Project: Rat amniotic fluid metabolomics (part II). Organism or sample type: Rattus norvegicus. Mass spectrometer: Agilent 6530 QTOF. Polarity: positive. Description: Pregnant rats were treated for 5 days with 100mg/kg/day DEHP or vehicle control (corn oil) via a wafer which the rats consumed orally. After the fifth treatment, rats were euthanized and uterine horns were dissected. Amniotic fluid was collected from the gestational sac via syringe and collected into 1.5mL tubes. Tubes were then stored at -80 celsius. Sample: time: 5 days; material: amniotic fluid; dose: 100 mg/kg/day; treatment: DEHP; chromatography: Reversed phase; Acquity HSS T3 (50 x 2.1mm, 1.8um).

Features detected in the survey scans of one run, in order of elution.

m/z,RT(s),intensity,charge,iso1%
752.523,1434,1.1e4,1,44
100.961,1434,2.6e3,-,-
133.930,1434,7.2e3,-,-
363.305,1434,3.4e3,-,-
400.733,1434,2.5e3,2,62
365.321,1435,4.9e3,-,-
382.324,1435,4.6e3,-,-
421.755,1435,5.7e3,2,51
826.540,1435,4.1e3,1,55
272.946,1435,3.3e3,-,-
750.566,1435,3.0e3,1,62
305.018,1435,2.6e3,-,-
290.930,1435,2.2e3,-,-
167.066,1436,5.5e3,-,-
805.555,1436,3.6e3,-,-
395.239,1436,2.6e3,1,36
191.020,1436,2.1e3,-,-
295.195,1436,2.9e3,-,-
202.995,1436,2.0e3,-,-
168.016,1436,1.9e3,-,-
214.984,1437,3.1e3,-,-
388.731,1437,5.2e3,2,52
323.228,1437,2.0e3,-,-
176.953,1438,7.8e3,-,-
927.741,1438,4.2e3,1,68
304.944,1438,2.4e3,-,-
854.728,1438,2.7e3,1,54
178.950,1438,2.3e3,-,-
854.567,1439,5.4e3,1,58
446.761,1439,5.1e3,2,53
447.379,1439,3.1e3,-,-
485.361,1439,3.1e3,1,32
395.228,1439,2.2e3,-,-
470.371,1439,2.2e3,-,-
877.731,1439,2.1e3,-,-
127.980,1439,5.8e3,-,-
558.486,1439,4.2e3,1,46
748.569,1439,3.4e3,-,-
876.552,1440,8.3e3,1,62
476.317,1440,3.1e3,-,-
870.522,1440,2.2e3,1,67
378.748,1440,1.9e3,-,-
397.755,1440,1.0e4,2,55
740.521,1440,3.1e3,-,-
758.552,1440,2.8e3,-,-
860.496,1440,2.7e3,1,79
407.766,1441,2.8e3,-,-
846.517,1441,2.7e3,1,69
399.763,1441,2.3e3,-,-
764.043,1441,2.0e3,-,-
401.763,1441,1.0e4,2,42
783.519,1441,6.8e3,1,73
494.683,1441,4.8e3,3,95
776.571,1441,3.4e3,-,-
749.036,1441,3.0e3,-,-
761.035,1441,2.9e3,2,107
791.028,1441,2.4e3,1,45
759.035,1441,2.1e3,2,138
753.036,1441,2.0e3,-,-
814.528,1441,2.0e3,-,-
793.543,1442,1.1e4,1,48
757.041,1442,7.5e3,-,-
381.250,1442,6.9e3,2,51
805.506,1442,6.2e3,1,55
731.535,1442,6.1e3,2,79
777.515,1442,5.4e3,-,-
373.262,1442,4.6e3,2,51
741.530,1442,3.7e3,1,63
751.528,1442,3.3e3,2,115
723.879,1442,3.1e3,3,78
808.511,1442,3.0e3,-,-
744.537,1442,3.0e3,-,-
800.526,1442,2.5e3,-,-
856.520,1442,2.2e3,-,-
760.517,1442,2.0e3,-,-
758.033,1442,2.0e3,-,-
779.013,1442,1.9e3,1,70
815.528,1442,1.9e3,-,-
482.031,1442,1.9e3,3,103
788.025,1442,4.4e3,-,-
855.532,1442,3.9e3,-,-
795.024,1442,2.5e3,2,155
400.248,1442,2.1e3,-,-
399.768,1442,2.1e3,-,-
820.517,1442,1.9e3,-,-
821.512,1442,1.9e3,1,73
786.041,1443,5.0e3,2,116
789.041,1443,3.4e3,2,154
797.485,1443,2.5e3,-,-
526.330,1443,2.1e3,1,53
810.503,1443,1.9e3,1,83
920.538,1443,2.9e3,1,59
914.514,1443,2.1e3,-,-
910.507,1444,2.7e3,1,61
752.526,1444,9.1e3,-,-
403.754,1445,3.0e3,-,-
765.531,1445,2.2e3,-,-
142.031,1445,2.0e3,-,-
128.979,1445,2.0e3,-,-
791.525,1446,4.4e3,-,-
401.747,1446,4.0e3,1,28
768.553,1446,3.4e3,-,-
724.035,1446,2.6e3,-,-
786.488,1446,9.3e3,-,-
808.539,1446,4.9e3,-,-
896.538,1446,4.1e3,-,-
779.035,1446,3.9e3,-,-
450.300,1446,3.6e3,-,-
726.014,1446,3.6e3,-,-
424.734,1446,3.0e3,2,54
727.031,1446,2.8e3,1,53
214.987,1446,2.5e3,-,-
809.515,1446,2.2e3,-,-
796.509,1447,9.5e3,1,48
381.734,1447,5.8e3,2,54
437.726,1447,3.9e3,-,-
886.506,1447,3.6e3,1,65
775.528,1447,3.3e3,2,73
502.335,1447,2.8e3,1,46
736.565,1447,2.3e3,-,-
374.742,1447,2.0e3,-,-
382.733,1447,3.3e3,-,-
766.535,1448,4.8e3,1,44
391.755,1448,2.1e3,2,53
398.760,1448,1.9e3,-,-
928.742,1448,2.8e3,-,-
744.548,1448,2.2e3,1,62
401.741,1449,2.4e3,-,-
783.570,1449,5.8e3,-,-
411.262,1449,4.7e3,2,33
367.336,1449,4.4e3,-,-
751.569,1450,1.0e4,1,52
485.360,1450,4.4e3,1,34
438.349,1450,3.6e3,1,44
100.962,1450,2.6e3,-,-
178.951,1450,1.9e3,-,-
384.273,1450,1.1e4,2,48
445.370,1450,3.8e3,1,36
927.740,1450,3.8e3,-,-
481.402,1450,3.5e3,1,46
64.016,1450,3.5e3,-,-
272.947,1450,3.1e3,-,-
416.365,1450,2.6e3,-,-
309.210,1450,2.5e3,-,-
854.728,1450,2.3e3,1,70
907.771,1451,5.1e3,1,69
360.324,1451,3.0e3,1,33
929.752,1451,2.7e3,1,58
229.945,1451,2.3e3,-,-
711.552,1451,2.6e3,-,-
214.985,1451,2.2e3,-,-
112.007,1451,2.1e3,-,-
469.366,1452,1.1e4,1,32
144.977,1452,4.6e3,-,-
429.372,1452,4.4e3,1,32
752.545,1453,5.2e3,-,-
290.929,1453,2.3e3,-,-
816.512,1453,9.3e3,1,55
752.025,1453,7.5e3,1,30
450.733,1453,5.7e3,2,49
387.752,1453,3.1e3,2,41
780.534,1453,2.7e3,-,-
445.721,1453,2.3e3,2,54
823.523,1454,8.0e3,-,-
834.486,1454,6.6e3,1,50
311.152,1454,4.6e3,-,-
437.733,1454,4.4e3,2,54
760.515,1454,4.2e3,2,91
785.523,1454,3.8e3,2,69
395.740,1454,3.2e3,2,59
373.269,1454,3.1e3,-,-
313.156,1454,2.4e3,-,-
476.311,1454,2.2e3,-,-
747.031,1454,2.0e3,1,75
396.238,1454,1.9e3,-,-
738.043,1454,5.4e3,2,99
741.051,1454,3.2e3,2,114
381.258,1454,2.4e3,-,-
394.741,1455,6.3e3,-,-
785.531,1455,3.6e3,2,73
402.755,1455,2.8e3,-,-
772.533,1455,2.3e3,2,63
770.526,1455,1.9e3,1,76
402.245,1455,7.8e3,-,-
767.518,1455,4.4e3,2,83
795.551,1455,2.4e3,-,-
158.996,1455,2.1e3,-,-
414.249,1455,2.0e3,-,-
803.515,1455,1.9e3,2,70
775.546,1455,1.9e3,2,54
431.753,1456,2.6e3,-,-
802.491,1456,2.5e3,-,-
818.518,1456,2.2e3,-,-
791.539,1456,7.5e3,2,89
788.532,1456,7.1e3,2,72
890.517,1456,4.1e3,1,67
908.489,1456,3.7e3,1,67
835.502,1456,3.3e3,-,-
805.012,1456,2.7e3,-,-
799.017,1456,2.2e3,2,75
797.518,1457,3.7e3,2,71
431.745,1457,3.0e3,-,-
826.035,1457,2.6e3,1,41
809.557,1457,2.4e3,-,-
385.171,1457,2.2e3,-,-
823.020,1457,2.0e3,-,-
898.509,1457,2.0e3,-,-
739.572,1457,7.5e3,-,-
896.539,1457,7.1e3,1,49
378.272,1457,4.0e3,2,49
817.526,1457,3.1e3,-,-
487.743,1457,2.3e3,2,61
880.507,1457,2.1e3,1,65
367.336,1458,6.8e3,1,33
886.498,1458,5.6e3,1,65
717.590,1458,4.9e3,1,44
474.738,1458,2.0e3,-,-
127.981,1459,5.2e3,-,-
780.041,1459,4.3e3,-,-
817.044,1459,2.7e3,-,-
872.537,1459,1.1e4,1,54
862.505,1459,8.9e3,1,57
776.536,1459,4.1e3,2,78
874.498,1459,3.6e3,1,69
814.041,1459,3.2e3,-,-
876.473,1459,2.4e3,1,61
821.520,1459,2.1e3,-,-
402.769,1459,2.0e3,-,-
823.029,1459,2.0e3,-,-
781.020,1460,8.6e3,1,29
475.740,1460,6.7e3,2,56
865.506,1460,2.5e3,-,-
792.022,1460,2.4e3,-,-
592.266,1460,2.2e3,-,-
778.502,1460,2.1e3,-,-
361.168,1460,9.4e3,1,24
810.528,1460,9.3e3,2,84
884.495,1460,7.8e3,1,50
835.533,1460,7.7e3,2,89
462.741,1460,4.9e3,2,50
856.511,1460,4.1e3,-,-
858.508,1460,2.3e3,1,73
432.259,1460,2.1e3,-,-
419.749,1461,8.8e3,2,55
412.760,1461,3.9e3,2,39
476.307,1461,3.2e3,-,-
418.750,1461,2.7e3,-,-
831.023,1461,2.5e3,-,-
577.284,1461,2.5e3,-,-
562.681,1461,2.3e3,3,97
823.872,1461,2.0e3,-,-
813.032,1461,1.9e3,-,-
420.749,1461,4.9e3,2,41
343.193,1461,3.2e3,-,-
421.247,1461,2.7e3,2,45
867.012,1461,2.7e3,-,-
820.529,1461,2.6e3,-,-
770.537,1461,2.2e3,1,59
826.538,1461,2.1e3,2,104
853.515,1461,2.0e3,2,79
591.264,1462,5.4e3,-,-
768.524,1462,3.3e3,2,75
742.535,1462,7.4e3,1,45
720.555,1462,6.5e3,1,42
798.526,1462,5.2e3,2,101
379.755,1462,4.2e3,2,40
716.527,1462,3.9e3,1,51
377.740,1462,3.5e3,-,-
738.508,1462,2.4e3,-,-
792.548,1463,1.2e4,2,83
812.527,1463,6.7e3,-,-
824.037,1463,4.4e3,2,65
750.586,1463,3.8e3,1,57
814.534,1463,3.7e3,2,70
794.534,1463,3.0e3,-,-
826.548,1463,2.1e3,2,103
813.047,1463,2.0e3,-,-
816.526,1463,2.0e3,-,-
833.577,1463,7.0e3,-,-
560.501,1463,6.3e3,1,45
435.771,1463,5.9e3,1,21
414.747,1463,5.2e3,2,53
855.018,1463,2.2e3,-,-
842.522,1464,1.1e4,1,52
407.749,1464,6.8e3,2,47
786.532,1464,5.3e3,2,91
422.288,1464,3.5e3,-,-
779.043,1464,3.3e3,-,-
400.761,1464,3.0e3,-,-
841.516,1464,2.7e3,-,-
801.058,1464,1.9e3,-,-
860.499,1464,6.9e3,1,55
337.169,1464,6.4e3,1,23
450.742,1464,4.7e3,2,46
828.578,1464,4.3e3,-,-
408.749,1464,3.6e3,-,-
788.024,1464,3.0e3,-,-
843.017,1464,2.2e3,-,-
406.753,1464,2.0e3,-,-
463.742,1465,6.0e3,2,51
850.506,1465,4.1e3,1,52
436.272,1465,3.2e3,-,-
852.480,1465,2.9e3,1,74
319.198,1465,2.5e3,-,-
458.725,1465,2.4e3,2,46
796.528,1465,2.3e3,-,-
934.497,1465,2.3e3,1,71
838.512,1465,1.0e4,1,48
829.562,1466,2.0e3,-,-
803.048,1467,2.7e3,-,-
818.054,1467,2.4e3,2,116
444.729,1467,2.1e3,-,-
806.055,1468,5.6e3,-,-
807.040,1468,5.1e3,-,-
910.509,1468,4.4e3,1,49
432.758,1468,3.0e3,2,67
828.058,1468,2.6e3,2,139
826.602,1468,2.5e3,-,-
837.042,1468,2.3e3,1,68
158.996,1468,2.1e3,-,-
898.550,1468,8.0e3,1,52
899.551,1468,4.6e3,-,-
892.534,1468,4.5e3,-,-
714.541,1468,4.2e3,-,-
900.515,1468,2.9e3,-,-
488.748,1468,2.7e3,2,52
902.483,1468,2.1e3,1,59
880.560,1468,2.1e3,-,-
898.556,1469,8.1e3,1,52
888.525,1469,7.5e3,1,56
504.346,1469,6.4e3,1,32
432.754,1469,3.5e3,2,57
146.958,1469,3.0e3,-,-
692.560,1469,2.6e3,1,48
617.279,1469,2.5e3,1,43
882.527,1469,2.3e3,1,74
836.539,1469,3.1e3,1,70
390.747,1470,4.2e3,2,62
392.763,1470,4.0e3,2,56
746.570,1470,8.1e3,1,50
819.063,1470,3.1e3,1,32
485.361,1470,2.0e3,-,-
395.232,1471,2.0e3,-,-
797.537,1471,1.9e3,-,-
864.526,1471,5.6e3,1,59
515.371,1471,3.3e3,1,32
445.368,1471,2.9e3,-,-
394.745,1471,2.8e3,-,-
812.553,1472,5.7e3,1,59
100.962,1472,2.1e3,-,-
476.749,1472,2.0e3,2,57
127.956,1472,8.7e3,-,-
185.107,1472,4.6e3,-,-
497.397,1472,4.0e3,1,36
741.583,1472,2.5e3,-,-
214.984,1472,2.2e3,-,-
786.020,1472,2.2e3,-,-
309.211,1472,2.1e3,-,-
776.592,1472,2.0e3,-,-
127.979,1473,5.8e3,-,-
144.977,1473,4.5e3,-,-
586.518,1473,3.7e3,1,41
128.979,1473,2.0e3,-,-
780.066,1475,2.0e3,-,-
821.576,1475,4.7e3,-,-
868.539,1475,4.1e3,1,56
802.553,1475,3.3e3,2,61
410.758,1475,3.2e3,-,-
394.256,1475,3.0e3,-,-
422.249,1475,2.9e3,2,71
842.557,1475,2.3e3,-,-
877.735,1475,2.1e3,1,57
777.062,1476,5.5e3,1,66
750.569,1476,5.4e3,2,77
803.559,1476,4.8e3,2,81
816.054,1476,4.4e3,-,-
427.258,1476,4.4e3,2,60
811.559,1476,4.2e3,-,-
789.061,1476,3.6e3,1,58
709.558,1476,3.6e3,1,55
360.324,1476,3.4e3,-,-
822.556,1476,3.2e3,-,-
826.598,1476,2.8e3,-,-
768.047,1476,2.7e3,-,-
795.042,1476,2.6e3,-,-
787.573,1476,2.5e3,-,-
823.543,1476,2.3e3,-,-
343.196,1476,1.9e3,-,-
402.756,1476,1.1e4,-,-
718.576,1476,9.2e3,-,-
874.554,1476,6.2e3,1,59
752.595,1476,5.7e3,-,-
743.517,1476,5.5e3,-,-
378.765,1476,3.9e3,2,59
856.723,1476,3.2e3,1,52
760.554,1476,2.3e3,1,66
828.050,1476,2.3e3,2,151
379.265,1476,2.2e3,-,-
775.028,1476,2.1e3,1,66
319.199,1476,1.9e3,-,-
